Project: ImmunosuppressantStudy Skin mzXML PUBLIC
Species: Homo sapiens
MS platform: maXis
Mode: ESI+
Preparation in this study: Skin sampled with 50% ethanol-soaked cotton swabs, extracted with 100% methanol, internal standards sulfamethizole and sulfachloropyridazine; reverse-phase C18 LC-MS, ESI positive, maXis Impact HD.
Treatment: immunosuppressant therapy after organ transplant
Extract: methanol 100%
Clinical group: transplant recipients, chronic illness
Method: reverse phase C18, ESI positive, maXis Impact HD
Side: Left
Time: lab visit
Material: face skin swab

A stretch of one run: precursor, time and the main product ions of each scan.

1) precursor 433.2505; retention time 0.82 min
mz,intensity
228.1219,100
229.1272,16
230.1248,10
203.0880,6
141.0922,5
221.0822,5
220.1061,5
335.1652,5
194.1247,5
209.9995,5
118.0632,4
181.0484,4
244.0900,4
210.1078,4
433.2442,4

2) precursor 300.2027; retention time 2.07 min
mz,intensity
137.0609,100
122.0373,24
165.0662,13
213.0891,13
131.0859,11
123.0416,10
153.0104,10
153.0515,9
94.0440,9
152.0665,9
253.0980,9
153.0712,8
163.0750,8
197.0575,8
98.9795,8
195.0999,8
159.0088,8
168.9945,8
199.0669,8
214.0213,8
160.9938,7
180.0531,7
191.0655,7
213.0377,7
249.8799,7
109.0690,7
110.0382,7
125.0533,7

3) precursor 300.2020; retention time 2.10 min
mz,intensity
137.0608,100
122.0367,28
94.0428,14
177.0913,14
153.0736,12
123.0483,12
89.0599,9
131.0791,8
99.0489,7
251.1178,7
124.0288,7
142.9433,7
152.1168,7
195.1000,7
163.0419,7
176.0831,7
189.0175,7
197.0743,7
206.1332,7
243.0459,7
126.0620,7
198.0596,7
284.1675,7
109.0645,6
117.0334,6
121.0696,6
147.0449,6
189.0887,6

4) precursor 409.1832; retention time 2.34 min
mz,intensity
409.1835,100
260.1502,18
124.0422,16
278.1640,15
279.1674,14
125.0623,10
309.1109,10
177.0542,9
363.1349,9
184.0779,9
157.1019,9
194.0639,9
241.0198,9
259.1662,9
136.0622,8
225.1125,8
267.1290,8
289.0459,8
80.0501,8
188.1561,8
212.9913,8
222.0843,8
263.0921,8
163.0775,8
223.0915,8
290.9926,8
239.1285,7
209.0791,7

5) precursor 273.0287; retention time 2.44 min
mz,intensity
108.0455,100
92.0513,40
156.0110,17
109.0502,12
157.0118,11
93.0530,7
110.0592,7
116.0304,6
80.0518,6
154.0905,4
95.0509,4
202.0536,4

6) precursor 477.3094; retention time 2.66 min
mz,intensity
89.0614,100
133.0852,75
181.0489,52
267.1589,41
199.0719,39
283.0942,32
137.0615,29
134.0912,28
237.1031,26
279.1376,26
265.1397,25
297.1138,25
177.1085,24
107.0775,23
259.0988,23
268.1552,23
339.1473,23
195.0860,22
227.1039,21
131.0549,21
295.2166,21
125.1023,20
209.1203,20
142.0685,19
233.0910,19
360.2030,19
459.2784,19
195.1055,19

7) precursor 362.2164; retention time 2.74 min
mz,intensity
181.0502,100
137.0615,27
142.0258,13
204.0740,12
140.0487,11
121.0682,10
115.0576,9
147.0799,9
182.0527,9
167.0729,8
162.0694,8
130.0460,8
163.0749,7
176.0856,7
183.0835,7
221.1148,7
163.1105,7
181.0816,7
179.0870,7
138.0632,6
295.0900,6
92.0578,6
222.1029,6
330.1348,6
123.0447,6
210.1207,6
96.0593,6
108.0502,6

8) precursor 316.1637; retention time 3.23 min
mz,intensity
107.0503,100
133.0658,51
105.0723,17
108.0545,11
121.0673,6
103.0529,6
238.1013,6
109.0660,4

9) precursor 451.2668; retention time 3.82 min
mz,intensity
451.2648,100
449.2495,56
435.2674,17
217.1236,16
335.1808,15
433.2546,13
151.0796,13
211.1527,13
125.1018,12
221.0821,11
245.1422,11
137.0624,11
151.0387,10
335.1488,10
391.2019,10
111.0464,10
183.1030,10
303.0869,10
193.0858,10
200.1192,10
261.1351,10
165.0262,10
191.1055,10
431.2440,9
158.0185,9
251.1281,9
171.1215,9
266.1242,9

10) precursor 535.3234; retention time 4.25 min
mz,intensity
535.3207,100
533.3019,29
417.2144,15
419.2347,14
519.3265,14
131.0882,12
163.1131,12
461.2509,12
151.0747,10
164.1193,10
175.0760,10
137.0596,10
267.1648,10
119.0891,9
125.0957,9
261.1115,9
131.0494,9
163.0190,9
421.2491,9
225.1042,9
307.1557,9
311.1203,8
291.1554,8
420.2124,8
212.1116,8
267.1192,8
247.1487,8
195.1016,8

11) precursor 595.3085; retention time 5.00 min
mz,intensity
595.3079,100
593.3263,28
189.1103,24
209.0770,22
227.1259,21
407.2017,18
291.1895,15
137.0623,14
211.0944,14
435.1989,14
409.2202,13
205.1296,13
351.2159,13
347.1857,13
593.3635,13
409.1861,12
535.2834,11
123.0836,11
213.1101,10
213.0784,10
437.2179,10
95.0509,9
153.0918,9
245.1412,9
141.0930,9
249.9586,9
421.2328,9
575.3397,9

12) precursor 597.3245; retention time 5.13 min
mz,intensity
597.3228,100
409.2198,42
437.2154,15
211.0938,11
410.2227,10
595.3444,9
227.1295,7
438.2168,6
387.2408,5
125.0969,4
189.1120,4
415.2308,3
249.1119,3
183.1003,3
171.1022,2
245.1383,2
97.1008,2
369.2329,2

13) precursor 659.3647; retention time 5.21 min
mz,intensity
227.1279,100
471.2596,51
189.1109,48
641.3494,42
97.1035,41
125.0966,40
245.1384,38
472.2588,32
415.2310,28
453.2485,26
659.3726,25
171.1037,22
623.3383,21
228.1283,19
397.2212,19
379.2107,18
416.2404,17
223.1372,16
454.2479,16
121.1007,15
163.1120,15
139.0746,14
127.0745,13
147.0823,13
191.1051,12
177.0573,12
153.0914,12
250.1128,11

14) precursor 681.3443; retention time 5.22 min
mz,intensity
681.3453,100
493.2393,26
679.3329,21
437.2145,16
123.0438,13
471.2550,11
125.0975,11
367.2104,11
135.0831,10
407.2305,9
679.4180,9
397.2207,9
122.1062,9
153.0891,9
211.0913,9
494.2422,9
665.3407,9
267.1202,8
252.1279,8
678.7569,7
391.2108,7
419.7021,7
227.1284,7
187.1058,7
337.2368,7
387.2191,7
185.1345,7
336.2137,7

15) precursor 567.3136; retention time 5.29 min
mz,intensity
567.3136,100
565.3588,32
107.0856,27
149.1001,17
125.0951,17
227.1272,16
395.2090,16
207.0998,15
205.1308,14
109.0698,14
123.0829,14
133.1004,12
443.2453,11
353.2133,11
396.2122,10
110.1072,10
229.1492,10
330.2065,10
162.0999,10
187.1113,9
191.1085,9
510.3160,9
195.0638,9
310.1270,9
109.0952,9
211.0957,9
250.1590,9
422.2313,9

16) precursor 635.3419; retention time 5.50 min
mz,intensity
635.3403,100
447.2368,35
249.1097,28
633.3593,28
409.2169,23
227.1294,22
125.0986,20
261.1094,17
163.0752,16
407.2106,13
245.1585,13
211.0938,12
241.1448,12
213.1178,12
437.2206,11
209.1527,11
369.2020,11
633.3150,11
149.1013,10
333.1996,10
211.1358,10
397.2248,10
223.0141,9
225.1097,9
391.2173,9
335.2214,9
171.1000,9
297.0707,9

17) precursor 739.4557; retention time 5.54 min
mz,intensity
739.4567,100
737.4523,35
737.4175,17
177.1152,15
213.1073,14
409.2201,14
579.3530,14
127.1151,14
123.0429,14
551.3566,13
159.0812,13
227.1263,13
353.2306,13
415.2350,11
397.2162,10
109.0628,10
245.1384,10
165.0979,9
227.2095,9
410.2209,9
184.0695,9
307.1869,9
83.0786,9
151.0723,9
189.1136,9
191.1047,9
221.1214,9
228.1267,8

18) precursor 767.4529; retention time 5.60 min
mz,intensity
767.4524,100
765.4327,26
227.1266,25
579.3489,11
353.2321,11
437.2175,8
415.2251,8
749.4491,6
199.1691,6
297.2388,6
229.1465,6
211.1344,6
764.4999,6
227.2001,6
439.2270,6
125.0953,6
397.2184,5
423.2042,5
577.3199,5
580.3580,5
189.1159,5
764.4207,5
764.3538,4
579.2751,4
353.1966,4
398.2216,4
398.6959,4
228.1265,4

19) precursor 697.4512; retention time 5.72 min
mz,intensity
227.2007,100
695.4365,21
184.0732,21
227.1287,21
695.3618,20
695.3801,18
228.1991,16
223.1310,14
109.1000,14
125.0962,13
133.0856,13
355.2417,13
231.1158,12
481.2546,12
287.1414,12
507.2570,12
199.1001,11
277.1416,11
403.2138,11
415.2380,11
661.4108,11
694.3899,11
381.2197,10
581.2359,10
204.1508,10
377.1761,9
89.0616,9
155.0759,9

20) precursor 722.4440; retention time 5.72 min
mz,intensity
227.2003,100
228.2047,31
227.1293,21
133.0858,18
539.3008,12
184.0734,12
245.1407,11
719.4194,11
111.0447,11
215.1340,10
720.4261,10
151.1099,10
719.4579,10
521.2562,10
123.0423,9
307.1888,9
205.1201,9
477.2784,8
439.2348,8
661.4189,8
153.0884,8
415.2370,8
144.0956,8
409.2182,8
461.2624,8
291.1932,8
89.0647,7
125.1001,7

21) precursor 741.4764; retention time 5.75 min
mz,intensity
227.2003,100
228.2045,36
739.4496,25
133.0876,23
738.4455,17
177.1128,13
227.1304,12
349.1831,11
415.2311,11
99.0460,11
385.2220,10
331.1765,10
525.2865,10
305.1646,9
371.2226,9
235.1627,8
167.1065,8
283.1750,8
109.1005,7
125.0952,7
189.1169,7
393.2060,7
259.1532,7
229.2065,7
737.4506,7
293.2124,7
429.2605,7
157.0969,6

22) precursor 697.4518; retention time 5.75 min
mz,intensity
227.2006,100
228.2035,21
227.1295,18
695.3854,18
695.4139,13
243.1239,11
199.0950,10
133.0857,9
213.1128,8
131.0820,8
95.0528,8
123.1189,8
125.0991,8
481.2595,8
291.1931,8
331.1746,8
295.1960,7
332.1678,7
305.1591,7
275.1977,7
277.1544,7
261.1203,7
455.2822,7
171.0975,6
177.1238,6
135.0808,6
175.1109,6
184.0728,6

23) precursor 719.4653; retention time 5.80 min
mz,intensity
227.2008,100
228.2055,22
717.3865,12
227.1311,12
243.1252,12
133.0882,9
189.1113,9
293.2090,9
229.2064,9
131.0691,8
437.2377,8
171.1049,8
375.2039,7
417.2687,7
463.2460,7
241.1462,7
371.2270,7
177.1169,6
125.0929,6
163.0724,6
250.1165,6
125.0588,6
169.0852,6
213.1103,6
137.0619,6
245.1389,6
397.2229,5
144.0765,5

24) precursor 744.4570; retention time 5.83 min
mz,intensity
227.2008,100
227.1286,44
415.2356,25
397.2231,23
228.2025,22
133.0898,19
275.2030,16
293.2109,16
189.1128,16
399.2359,15
569.3352,14
416.2346,11
153.0915,10
294.2204,10
401.2136,8
381.2254,8
437.2472,8
537.3386,8
193.1247,8
184.0767,7
183.1033,7
443.2847,7
211.1305,7
383.2198,7
173.0940,6
576.3784,6
371.2205,6
419.2351,6

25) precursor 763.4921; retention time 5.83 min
mz,intensity
227.2016,100
227.1277,36
228.2047,27
577.3406,24
415.2368,21
399.2378,18
133.0860,15
293.2124,15
193.1236,14
163.1110,13
239.1492,13
761.4290,12
189.1125,11
184.0744,11
397.2221,10
761.3912,10
228.1313,9
171.1010,9
455.2637,9
381.2294,9
437.2220,9
229.2127,8
417.2457,8
125.0982,7
135.0873,7
143.1066,7
285.1353,7
537.3357,7

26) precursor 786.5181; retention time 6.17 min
mz,intensity
227.2014,100
441.2820,40
228.2038,15
125.0957,11
227.1297,10
783.4485,10
282.2392,10
693.4700,10
265.1456,9
442.2881,9
193.1249,9
411.2635,9
135.0825,8
184.0756,8
294.2185,8
189.1129,8
135.1179,8
153.0910,7
245.1357,7
431.2738,7
284.1945,7
331.2903,7
227.1679,7
293.2061,7
735.4633,7
313.1259,7
352.1590,7
754.4409,7

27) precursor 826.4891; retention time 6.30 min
mz,intensity
227.1275,100
313.2746,82
245.1378,82
483.3660,58
314.2757,27
189.1138,24
484.3708,21
246.1424,21
255.2307,18
228.1347,16
441.2860,12
171.0992,11
826.4908,9
190.1182,9
442.2838,9
125.0990,7
824.4734,7
229.1348,6
239.2380,6
256.2365,6
184.0755,6
410.3203,5
172.1031,5
567.3105,5
437.2398,4
145.0493,4
143.1052,4

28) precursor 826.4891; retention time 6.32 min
mz,intensity
245.1386,100
313.2735,95
227.1285,79
483.3667,37
189.1137,35
314.2769,28
255.2292,18
246.1426,17
484.3708,13
125.0960,12
228.1329,11
824.4778,9
209.1174,9
119.0846,8
826.4870,8
135.1192,8
153.0923,8
179.1070,7
369.2346,7
467.2759,7
303.1908,7
163.0605,7
319.2386,7
241.1619,6
107.0836,6
229.1281,6
339.2976,6
143.1028,6

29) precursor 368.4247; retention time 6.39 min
mz,intensity
368.4263,100
283.2627,84
191.0847,6
213.0435,6
310.3120,6
222.1079,6
252.1737,6
209.1260,5
97.0455,5
193.1023,5
324.3287,5
352.3999,5
211.0773,5
158.0585,5
221.1296,5
151.1432,5
121.1018,4
107.0833,4
277.0979,4
227.1305,3

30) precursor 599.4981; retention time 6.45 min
mz,intensity
300.2537,100
90.0565,66
301.2571,17
211.2066,11
